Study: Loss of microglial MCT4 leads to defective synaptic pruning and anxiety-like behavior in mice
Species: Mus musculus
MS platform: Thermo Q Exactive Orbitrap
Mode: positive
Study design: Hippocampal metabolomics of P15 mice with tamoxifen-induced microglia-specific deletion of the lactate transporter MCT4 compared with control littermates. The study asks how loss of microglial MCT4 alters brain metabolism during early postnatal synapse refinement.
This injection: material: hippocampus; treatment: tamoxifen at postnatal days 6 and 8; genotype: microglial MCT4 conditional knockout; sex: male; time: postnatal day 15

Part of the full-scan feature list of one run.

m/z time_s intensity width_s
223.006 50 4.8e4 4
405.023 50 7.5e5 2
255.029 50 7.2e5 4
133.032 50 3.9e5 2
389.051 50 3.9e5 2
211.039 50 3.6e5 5
123.060 50 2.8e5 6
214.011 50 2.6e5 2
246.019 50 2.4e5 3
138.043 50 2.0e5 2
254.045 50 1.7e5 4
136.005 50 1.6e5 4
275.980 50 1.6e5 2
295.066 50 1.5e5 2
218.024 50 1.5e5 3
174.024 50 1.3e5 3
269.006 50 1.2e5 3
260.008 50 1.2e5 3
181.006 50 1.1e5 4
274.972 50 9.8e4 4
503.000 50 9.4e4 2
203.518 50 9.3e4 2
375.062 50 9.1e4 1
173.034 50 8.4e4 3
174.516 50 7.9e4 7
70.029 50 7.6e4 2
301.034 50 7.4e4 3
187.985 50 7.2e4 4
228.991 50 6.5e4 6
250.488 50 6.4e4 2
119.035 50 6.0e4 2
289.034 50 6.0e4 3
205.996 50 4.6e4 2
213.018 50 5.9e5 3
185.985 50 4.7e5 5
373.086 50 4.3e5 2
320.007 50 2.5e5 2
334.076 50 1.6e5 2
242.502 50 1.5e5 2
290.045 50 1.5e5 2
232.013 50 1.2e5 5
395.068 50 1.2e5 2
487.027 50 9.9e4 2
125.516 50 9.6e4 5
104.053 50 9.0e4 2
262.023 50 7.4e4 2
173.001 50 6.2e4 8
128.520 50 6.1e4 2
166.991 50 5.2e4 3
115.029 51 7.0e5 9
203.996 51 3.3e5 3
170.013 51 2.4e5 4
188.023 51 1.7e5 5
205.029 51 1.6e5 2
190.003 51 1.3e5 3
230.983 51 1.2e5 4
231.029 51 1.1e5 9
304.034 51 1.0e5 3
318.999 51 9.7e4 3
156.024 51 8.0e4 9
233.113 51 7.9e4 1
94.515 51 7.9e4 2
146.997 51 5.5e4 2
233.982 51 5.5e4 1
229.155 51 5.4e4 1
153.041 51 5.5e5 2
215.016 51 4.5e5 9
123.059 51 4.3e5 4
113.035 51 3.5e5 4
349.118 51 2.4e5 4
287.980 51 2.0e5 11
152.002 51 1.5e5 3
245.077 51 1.5e5 2
103.521 51 1.4e5 3
114.009 51 1.3e5 3
231.991 51 1.0e5 9
193.002 51 9.7e4 4
242.935 51 7.5e4 5
124.039 51 6.1e4 3
152.071 51 5.5e4 2
231.007 51 5.5e4 1
345.002 51 5.4e4 3
107.518 51 5.0e4 4
135.003 51 4.0e5 10
268.104 51 3.5e5 5
106.023 51 2.4e5 5
152.521 51 2.1e5 3
248.149 51 1.8e5 4
90.008 51 1.8e5 2
115.964 51 1.7e5 5
174.992 51 1.6e5 6
130.526 51 1.4e5 3
212.946 51 1.0e5 10
190.964 51 9.9e4 5
183.042 51 9.4e4 4
114.055 51 7.4e4 6
146.042 51 7.3e4 4
136.076 52 5.4e5 6
165.055 52 3.7e5 6
123.044 52 2.4e5 6
210.061 52 9.2e4 8
331.915 52 9.0e4 10
132.066 52 7.0e4 15
189.958 52 6.2e4 4
144.032 52 4.7e4 3
212.053 52 1.4e5 6
113.959 52 9.9e4 2
222.012 52 6.7e4 9
113.007 52 4.5e4 1
259.550 53 4.7e4 2
154.059 53 2.5e5 8
133.515 53 8.6e4 4
182.978 53 8.4e4 3
242.983 53 7.0e4 10
154.028 53 6.5e4 4
177.980 53 4.4e4 3
90.008 54 2.2e5 2
235.960 54 8.1e4 22
308.082 54 7.3e4 3
182.993 54 7.1e4 3
196.009 54 6.1e4 8
180.045 54 4.7e4 3
70.065 54 4.6e4 7
136.048 54 2.0e5 10
168.013 54 1.4e5 11
437.134 54 8.5e4 4
229.032 54 7.7e4 7
128.071 54 5.0e4 6
285.017 54 4.2e4 3
98.995 54 4.1e4 2
332.933 54 5.6e4 21
355.983 54 4.8e4 2
162.968 54 4.2e4 10
137.000 55 3.8e4 3
115.964 55 2.8e5 5
126.987 55 2.2e5 36
119.049 55 1.2e5 5
190.988 55 5.1e4 2
195.968 55 5.3e5 46
119.001 55 1.9e5 25
190.071 55 1.9e5 6
147.044 55 1.1e5 6
252.944 55 9.0e4 48
172.953 55 8.0e4 15
182.993 55 7.9e4 4
170.033 55 6.3e4 7
73.532 55 5.2e4 5
85.029 55 5.1e4 12
137.079 55 4.5e4 3
139.048 55 4.4e4 2
156.995 55 4.2e4 2
339.861 55 3.6e4 4
157.021 56 1.1e5 10
187.127 56 4.5e4 49
209.974 56 3.9e4 3
192.540 56 4.0e5 7
104.524 56 1.0e5 11
100.014 56 6.3e4 3
183.986 57 9.9e4 12
172.153 57 4.6e4 6
456.994 57 4.2e4 1
183.982 57 3.2e4 3
210.128 57 1.7e5 71
181.032 57 1.0e5 6
189.018 57 7.4e4 3
108.518 57 6.4e4 22
189.477 57 3.7e4 2
200.526 57 4.8e5 6
307.044 57 2.9e5 7
284.099 57 2.9e5 3
152.057 57 2.7e5 7
174.535 57 2.0e5 2
100.033 57 1.9e5 14
359.017 57 1.1e5 8
98.509 57 1.1e5 2
369.013 57 1.0e5 2
180.012 57 8.3e4 4
257.046 57 7.5e4 5
213.979 57 7.0e4 8
221.015 57 7.0e4 3
193.041 57 6.4e4 7
81.015 57 6.2e4 6
241.155 58 2.7e5 9
273.018 58 1.1e5 2
209.015 58 9.1e4 4
400.044 58 8.2e4 7
133.050 58 7.9e4 3
137.041 58 7.4e4 2
137.051 58 7.2e4 6
287.087 58 5.6e4 4
314.146 58 4.9e4 3
234.539 58 4.4e4 3
115.964 58 2.6e5 1
344.059 58 1.7e5 4
135.970 58 4.7e4 9
184.990 58 3.4e4 2
322.077 58 4.1e5 4
201.029 58 1.4e5 4
204.980 58 8.4e4 7
200.001 58 5.7e4 6
